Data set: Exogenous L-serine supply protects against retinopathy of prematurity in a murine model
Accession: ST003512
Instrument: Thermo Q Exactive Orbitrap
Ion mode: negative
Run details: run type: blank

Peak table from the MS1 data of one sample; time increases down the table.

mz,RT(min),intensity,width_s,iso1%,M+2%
260.512,14.83,1.6e4,8,-,-
172.916,14.83,1.1e4,8,-,-
162.892,14.83,9.0e3,11,-,-
238.869,14.85,2.7e4,12,-,-
237.870,14.85,2.5e4,14,-,-
147.028,14.85,1.6e4,22,-,-
239.870,14.85,1.3e4,15,-,-
158.943,14.85,8.8e3,127,-,-
133.039,14.85,5.9e3,18,-,-
114.932,14.87,1.9e4,16,-,-
236.869,14.87,1.4e4,14,-,-
318.847,14.87,6.7e3,8,-,-
159.066,14.92,1.3e4,28,-,-
187.061,14.92,9.1e3,23,-,-
214.072,14.92,7.7e3,22,-,-
173.045,14.92,6.4e3,29,-,-
210.077,14.92,6.2e3,25,-,-
184.061,14.92,5.5e3,22,-,-
161.044,14.92,5.5e3,62,-,-
79.956,14.96,6.6e3,23,-,-
95.984,14.99,5.6e3,7,-,-
149.045,15.01,9.1e3,10,-,-
175.061,15.01,9.0e3,15,-,-
76.981,15.01,6.8e3,124,-,-
258.902,15.01,6.4e3,41,-,-
198.990,15.03,1.2e4,66,-,-
119.039,15.03,9.3e3,29,-,-
294.887,15.05,1.3e4,68,-,-
277.999,15.05,6.3e3,43,-,-
196.909,15.08,7.1e3,22,-,-
236.952,15.10,1.2e4,28,-,-
192.910,15.12,2.1e4,59,-,-
99.924,15.12,2.1e4,87,-,-
118.925,15.12,1.2e4,26,-,-
216.920,15.12,7.3e3,39,-,-
327.190,15.12,6.7e3,15,-,-
193.034,15.12,5.8e3,134,-,-
192.984,15.12,5.8e3,40,-,-
209.008,15.15,3.4e4,10,-,-
94.962,15.15,2.7e4,19,-,-
172.915,15.15,1.9e4,7,-,-
273.882,15.15,8.4e3,47,-,-
196.903,15.15,8.4e3,23,-,-
176.894,15.15,8.0e3,19,-,-
255.879,15.15,7.6e3,19,-,-
76.956,15.15,6.6e3,10,-,-
350.859,15.17,6.9e3,47,-,-
95.984,15.17,6.0e3,21,-,-
234.920,15.19,2.7e4,76,-,-
311.900,15.19,1.2e4,76,-,-
237.906,15.22,3.6e4,18,-,-
154.981,15.22,8.6e3,28,-,-
259.888,15.22,7.8e3,15,-,-
115.039,15.24,5.7e3,11,-,-
196.975,15.26,1.1e4,10,-,-
149.045,15.26,7.8e3,8,-,-
134.863,15.26,6.2e3,12,-,-
163.111,15.26,5.9e3,60,-,-
274.905,15.29,1.2e4,161,-,-
121.020,15.29,6.1e3,42,-,-
147.028,15.31,1.4e4,40,-,-
138.066,15.31,8.9e3,35,-,-
175.061,15.31,7.4e3,6,-,-
277.143,15.31,6.8e3,102,-,-
180.990,15.33,5.4e3,17,-,-
94.996,15.35,2.8e4,32,-,-
166.956,15.38,6.1e3,40,-,-
341.108,15.38,5.8e3,22,-,-
521.982,15.40,7.7e3,27,-,-
175.953,15.40,6.7e3,90,-,-
187.107,15.42,1.2e4,113,-,-
160.050,15.42,9.4e3,33,-,-
202.072,15.45,1.0e4,24,-,-
111.019,15.45,7.6e3,36,-,-
201.077,15.45,7.2e3,21,-,-
84.798,15.45,6.4e3,27,-,-
126.029,15.47,8.6e3,152,-,-
213.088,15.47,7.8e3,46,-,-
313.930,15.49,1.6e4,80,-,-
172.997,15.49,1.5e4,28,-,-
196.901,15.49,1.1e4,31,-,-
283.030,15.49,7.0e3,113,-,-
81.045,15.52,2.2e4,31,-,-
110.035,15.52,1.9e4,32,-,-
159.066,15.52,1.7e4,28,-,-
149.045,15.52,1.6e4,21,-,-
108.019,15.52,1.5e4,20,-,-
95.024,15.52,1.0e4,28,-,-
238.887,15.52,9.4e3,21,-,-
204.088,15.52,5.9e3,40,-,-
160.061,15.52,5.4e3,17,-,-
208.933,15.54,1.8e4,104,-,-
161.046,15.54,8.6e3,31,-,-
158.046,15.54,7.4e3,22,-,-
133.039,15.54,6.4e3,32,-,-
186.077,15.56,1.7e4,29,-,-
121.039,15.56,1.2e4,24,-,-
177.077,15.56,1.0e4,22,-,-
173.082,15.56,6.7e3,29,-,-
97.039,15.56,6.1e3,39,-,-
